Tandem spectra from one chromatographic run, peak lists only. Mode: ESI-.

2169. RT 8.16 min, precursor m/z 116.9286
peak_mz <- c(116.9287, 99.9259)
rel_int <- c(100.0, 12.2)

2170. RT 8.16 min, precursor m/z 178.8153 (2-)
peak_mz <- c(178.8154, 151.9940, 99.9258, 91.6339, 80.9649, 80.9166, 79.9571, 78.9186)
rel_int <- c(100.0, 0.5, 0.5, 0.5, 1.0, 7.3, 0.7, 4.7)

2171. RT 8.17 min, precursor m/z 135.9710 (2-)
peak_mz <- c(150.8965, 135.9711, 127.3286, 109.9422, 105.9605, 95.0556, 81.9387, 80.9649, 79.9571, 71.6162, 50.5713)
rel_int <- c(0.6, 100.0, 0.6, 9.0, 3.2, 0.5, 0.5, 4.7, 1.1, 0.5, 0.5)

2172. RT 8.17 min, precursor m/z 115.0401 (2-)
peak_mz <- c(115.0402, 97.9313, 91.6335, 71.0499, 71.0135, 69.0342)
rel_int <- c(100.0, 6.4, 3.1, 39.1, 25.0, 16.5)

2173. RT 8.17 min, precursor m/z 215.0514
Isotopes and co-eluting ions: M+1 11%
peak_mz <- c(215.0516, 203.0086, 184.8005, 173.8000, 136.8630, 134.8654, 123.9024, 114.9364, 94.0095)
rel_int <- c(100.0, 0.5, 0.5, 0.5, 2.2, 5.5, 0.6, 2.8, 0.5)

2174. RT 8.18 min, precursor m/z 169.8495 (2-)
peak_mz <- c(169.8497, 134.8655, 132.8680, 80.9166, 78.9186)
rel_int <- c(50.2, 100.0, 36.8, 6.3, 3.7)

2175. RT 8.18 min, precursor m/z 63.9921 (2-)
peak_mz <- c(63.9921, 63.9620)
rel_int <- c(100.0, 0.8)

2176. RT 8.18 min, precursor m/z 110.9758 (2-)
peak_mz <- c(122.3493, 110.9759, 95.9523, 93.7941, 91.6345, 91.6319, 90.6695, 79.9571, 79.0305, 76.9222, 62.0575)
rel_int <- c(0.7, 100.0, 1.3, 0.6, 0.8, 0.7, 0.6, 10.4, 0.7, 0.6, 0.8)

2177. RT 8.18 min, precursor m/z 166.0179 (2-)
peak_mz <- c(166.0183, 164.2718, 160.4067, 149.5391, 142.0502, 124.0075, 110.9427, 106.9811, 102.0562, 101.6931, 94.3310, 80.9650, 80.9166, 79.9572, 79.4638, 77.1412, 61.9878, 54.8979)
rel_int <- c(100.0, 1.4, 1.3, 1.4, 1.4, 5.9, 1.2, 5.7, 2.0, 1.1, 1.5, 5.4, 7.1, 13.0, 1.2, 1.2, 2.3, 1.2)

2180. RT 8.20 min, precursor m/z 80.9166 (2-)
peak_mz <- c(80.9166)
rel_int <- c(100.0)

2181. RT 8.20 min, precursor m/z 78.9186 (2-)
peak_mz <- c(78.9186)
rel_int <- c(100.0)

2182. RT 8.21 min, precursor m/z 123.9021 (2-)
peak_mz <- c(123.9022, 79.9572)
rel_int <- c(100.0, 1.0)

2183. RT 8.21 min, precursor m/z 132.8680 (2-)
peak_mz <- c(132.9002, 132.8680)
rel_int <- c(1.2, 100.0)

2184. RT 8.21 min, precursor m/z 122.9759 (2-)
peak_mz <- c(122.9759, 94.9809, 79.9571, 64.9698)
rel_int <- c(100.0, 50.6, 58.9, 2.6)

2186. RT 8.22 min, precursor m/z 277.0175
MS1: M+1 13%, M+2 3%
peak_mz <- c(277.0176, 93.0345)
rel_int <- c(25.0, 100.0)

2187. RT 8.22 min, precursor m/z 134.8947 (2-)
peak_mz <- c(134.8948, 134.8655)
rel_int <- c(17.5, 100.0)

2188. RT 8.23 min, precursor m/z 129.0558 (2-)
peak_mz <- c(130.5861, 129.0559, 124.8556, 119.9415, 111.0453, 101.0608, 88.5842, 87.3549, 86.0222, 85.0657, 85.0294, 73.5286, 70.9927, 67.9109, 62.7885, 62.4443, 57.3642, 55.1336)
rel_int <- c(0.8, 100.0, 0.9, 0.9, 1.9, 0.8, 0.7, 0.7, 0.8, 1.3, 24.3, 0.7, 0.8, 0.7, 0.7, 0.7, 0.7, 0.7)

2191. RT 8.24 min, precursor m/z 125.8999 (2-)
peak_mz <- c(125.9290, 125.8999)
rel_int <- c(4.9, 100.0)

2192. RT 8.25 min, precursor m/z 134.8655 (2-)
peak_mz <- c(134.8948, 134.8656)
rel_int <- c(20.9, 100.0)

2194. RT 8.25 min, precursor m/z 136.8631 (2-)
peak_mz <- c(136.8630, 93.0345, 80.9650, 79.9571)
rel_int <- c(100.0, 5.2, 0.5, 15.5)

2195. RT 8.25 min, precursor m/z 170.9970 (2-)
peak_mz <- c(170.9971, 136.8632, 134.8656, 96.9601, 79.9570)
rel_int <- c(100.0, 10.5, 5.8, 32.5, 1.0)

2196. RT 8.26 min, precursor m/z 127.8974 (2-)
peak_mz <- c(127.8975, 84.3617, 79.9572, 73.1021)
rel_int <- c(100.0, 0.5, 1.7, 0.5)

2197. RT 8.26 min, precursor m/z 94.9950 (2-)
peak_mz <- c(112.8283, 110.7511, 100.4758, 100.1086, 94.9950, 79.9571, 76.3506, 71.8882, 68.1205, 51.5081)
rel_int <- c(0.8, 0.8, 0.7, 0.8, 100.0, 20.9, 0.7, 0.7, 0.7, 0.6)

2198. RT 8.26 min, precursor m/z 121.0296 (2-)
peak_mz <- c(139.8961, 134.1498, 133.8130, 133.4847, 130.5799, 122.5646, 121.0296, 111.0376, 110.4261, 93.0346, 91.6336, 74.9104, 61.6519, 60.6862, 60.0052, 57.5487, 54.5731)
rel_int <- c(0.8, 0.6, 0.8, 0.7, 0.6, 0.7, 100.0, 0.6, 0.7, 0.9, 1.0, 0.6, 0.5, 0.6, 0.6, 0.6, 0.6)

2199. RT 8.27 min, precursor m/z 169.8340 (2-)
peak_mz <- c(169.8344, 134.8656, 132.8680)
rel_int <- c(28.8, 100.0, 35.6)

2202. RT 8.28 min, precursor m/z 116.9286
peak_mz <- c(116.9287, 99.9259, 73.0291, 59.0132)
rel_int <- c(100.0, 11.3, 0.5, 0.5)

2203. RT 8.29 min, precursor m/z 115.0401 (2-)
peak_mz <- c(115.0402, 113.0245, 97.9313, 97.0294, 91.6319, 71.0499, 71.0135, 69.0342)
rel_int <- c(100.0, 4.0, 4.4, 1.0, 2.0, 35.5, 18.4, 15.4)

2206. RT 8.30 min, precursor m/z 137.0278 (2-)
peak_mz <- c(137.0280, 93.0346, 80.9650, 79.9571)
rel_int <- c(100.0, 6.0, 1.8, 34.2)

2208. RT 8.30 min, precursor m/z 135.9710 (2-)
peak_mz <- c(135.9712, 109.9422, 105.9604, 80.9650, 79.9571)
rel_int <- c(100.0, 6.6, 2.6, 7.6, 0.7)

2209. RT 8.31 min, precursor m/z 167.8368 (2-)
peak_mz <- c(167.8369, 132.8680)
rel_int <- c(19.5, 100.0)

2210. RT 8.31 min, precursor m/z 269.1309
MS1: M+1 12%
peak_mz <- c(269.1313, 236.1821, 62.9637)
rel_int <- c(42.8, 2.7, 100.0)

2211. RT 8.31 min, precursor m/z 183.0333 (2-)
peak_mz <- c(195.8461, 188.4613, 183.0335, 172.7272, 165.5520, 164.6628, 151.0073, 144.4821, 139.0765, 137.1927, 112.9858, 111.0817, 94.9808, 93.1858, 90.9860, 80.9649, 79.9571, 66.8787)
rel_int <- c(0.6, 0.6, 100.0, 0.7, 0.6, 0.6, 3.8, 0.6, 5.3, 0.6, 1.4, 4.2, 9.0, 0.6, 1.3, 4.0, 19.0, 0.6)

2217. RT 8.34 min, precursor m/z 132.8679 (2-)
peak_mz <- c(132.9001, 132.8680)
rel_int <- c(1.1, 100.0)

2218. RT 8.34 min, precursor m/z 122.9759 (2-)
peak_mz <- c(122.9759, 94.9808, 79.9571, 64.9698)
rel_int <- c(100.0, 53.8, 91.0, 2.3)

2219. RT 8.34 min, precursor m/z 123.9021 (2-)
peak_mz <- c(123.9022, 79.9571)
rel_int <- c(100.0, 1.6)

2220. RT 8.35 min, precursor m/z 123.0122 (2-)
peak_mz <- c(123.0123, 94.9808, 79.9571, 64.9698)
rel_int <- c(63.0, 66.4, 100.0, 3.0)

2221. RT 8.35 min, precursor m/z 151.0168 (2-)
peak_mz <- c(168.1045, 136.0532, 133.7672, 123.0819, 121.2451, 115.0401, 109.0296, 107.0867, 107.0503, 98.9386, 95.0138, 80.9650, 79.9571, 76.9063, 76.8929, 71.0498, 54.3882, 53.3285)
rel_int <- c(3.6, 8.3, 3.5, 7.7, 4.1, 39.6, 4.5, 80.9, 9.3, 3.5, 7.0, 100.0, 4.4, 5.0, 3.5, 6.6, 3.8, 3.5)

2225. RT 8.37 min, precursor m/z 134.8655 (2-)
peak_mz <- c(134.8947, 134.8655)
rel_int <- c(29.1, 100.0)

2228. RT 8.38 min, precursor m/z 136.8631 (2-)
peak_mz <- c(136.8629, 109.0295, 93.0345, 79.9571)
rel_int <- c(100.0, 1.8, 9.6, 1.1)

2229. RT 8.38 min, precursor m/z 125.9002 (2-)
peak_mz <- c(126.0278, 126.0197, 125.9289, 125.8999)
rel_int <- c(2.5, 0.6, 5.1, 100.0)

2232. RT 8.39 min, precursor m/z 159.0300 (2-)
peak_mz <- c(159.0300, 141.0559, 123.9022, 116.9287, 115.0766, 115.0402, 114.9492, 113.0973, 101.0609, 99.9257, 99.0452, 97.0660, 87.0450, 73.0291, 72.9928, 71.0499, 59.0133, 57.0340)
rel_int <- c(16.5, 2.7, 72.5, 24.8, 64.7, 7.5, 10.0, 51.7, 100.0, 5.8, 2.8, 18.1, 87.5, 9.9, 14.2, 71.2, 70.4, 5.9)

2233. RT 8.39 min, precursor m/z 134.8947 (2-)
peak_mz <- c(134.8948, 91.0553)
rel_int <- c(100.0, 1.4)

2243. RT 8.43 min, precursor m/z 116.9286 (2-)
peak_mz <- c(116.9287, 99.9258, 73.0292, 71.0499, 59.0133)
rel_int <- c(100.0, 11.1, 1.9, 2.1, 49.3)

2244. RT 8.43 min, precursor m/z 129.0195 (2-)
peak_mz <- c(129.0195, 111.0453, 85.0657, 85.0293, 57.0340)
rel_int <- c(11.2, 3.0, 3.9, 100.0, 3.1)

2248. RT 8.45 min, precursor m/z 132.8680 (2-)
peak_mz <- c(133.0510, 132.9001, 132.8680)
rel_int <- c(0.6, 2.0, 100.0)

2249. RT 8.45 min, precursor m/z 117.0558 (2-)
peak_mz <- c(117.0558, 99.9259, 91.6318, 73.0292, 71.0499, 59.0133)
rel_int <- c(40.7, 16.4, 2.4, 3.5, 2.7, 100.0)

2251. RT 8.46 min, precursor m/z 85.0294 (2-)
peak_mz <- c(91.6328, 85.0293, 70.8275, 70.4867)
rel_int <- c(7.0, 100.0, 0.6, 0.5)

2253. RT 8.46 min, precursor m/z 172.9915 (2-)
peak_mz <- c(172.9916, 136.8629, 127.1129, 115.0402, 111.0817, 109.0296, 93.0344, 79.9571, 59.0133)
rel_int <- c(100.0, 1.5, 1.5, 2.7, 3.1, 3.9, 0.8, 4.5, 5.1)

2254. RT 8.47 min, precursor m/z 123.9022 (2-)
peak_mz <- c(123.9022, 79.9571)
rel_int <- c(100.0, 0.8)

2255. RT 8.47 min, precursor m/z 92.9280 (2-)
peak_mz <- c(93.0345, 92.9280)
rel_int <- c(5.8, 100.0)

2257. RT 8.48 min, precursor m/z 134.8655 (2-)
peak_mz <- c(134.8947, 134.8655)
rel_int <- c(20.0, 100.0)

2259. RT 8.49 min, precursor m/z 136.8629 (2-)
peak_mz <- c(136.8629, 93.0346)
rel_int <- c(100.0, 2.7)

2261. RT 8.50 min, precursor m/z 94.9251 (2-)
peak_mz <- c(94.9251, 79.9571)
rel_int <- c(100.0, 34.6)

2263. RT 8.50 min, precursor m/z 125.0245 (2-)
peak_mz <- c(125.0245, 97.0295, 96.9931, 96.9766, 81.9530, 81.0344, 79.9570, 72.5804, 55.0183)
rel_int <- c(100.0, 5.9, 0.9, 2.1, 2.5, 2.0, 0.8, 0.7, 5.3)

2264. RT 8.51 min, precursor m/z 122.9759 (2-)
peak_mz <- c(122.9759, 94.9808, 91.6337, 79.9571, 64.9698, 59.0133)
rel_int <- c(100.0, 55.4, 2.1, 62.0, 2.6, 1.3)

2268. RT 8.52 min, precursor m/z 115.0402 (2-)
peak_mz <- c(115.0402, 113.0246, 71.0499, 71.0135, 69.0342)
rel_int <- c(100.0, 3.4, 34.1, 16.7, 16.7)

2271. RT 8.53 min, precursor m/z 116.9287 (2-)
peak_mz <- c(116.9287, 99.9259, 87.0450, 73.0291, 71.0499, 59.0133)
rel_int <- c(100.0, 11.6, 1.0, 5.2, 1.7, 37.9)

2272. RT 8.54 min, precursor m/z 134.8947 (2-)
peak_mz <- c(134.8947, 134.8655)
rel_int <- c(13.3, 100.0)

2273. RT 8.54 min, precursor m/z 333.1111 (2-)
peak_mz <- c(255.1140, 192.0492, 171.0600, 74.0067, 71.9910)
rel_int <- c(6.5, 32.9, 3.2, 100.0, 3.0)

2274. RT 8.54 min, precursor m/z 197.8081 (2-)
peak_mz <- c(197.8083, 162.8394, 160.8423)
rel_int <- c(72.0, 100.0, 36.2)

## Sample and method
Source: Mus musculus
Mass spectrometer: Thermo Exactive Plus Orbitrap
This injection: material: bone marrow-derived macrophages; genotype: wild type; time: 9 h; method: HILIC, negative mode; treatment: medium control (no LPS, complete medium); chromatography: HILIC; XBridge BEH Amide (150 x 2.1mm, 2.5um)
Title: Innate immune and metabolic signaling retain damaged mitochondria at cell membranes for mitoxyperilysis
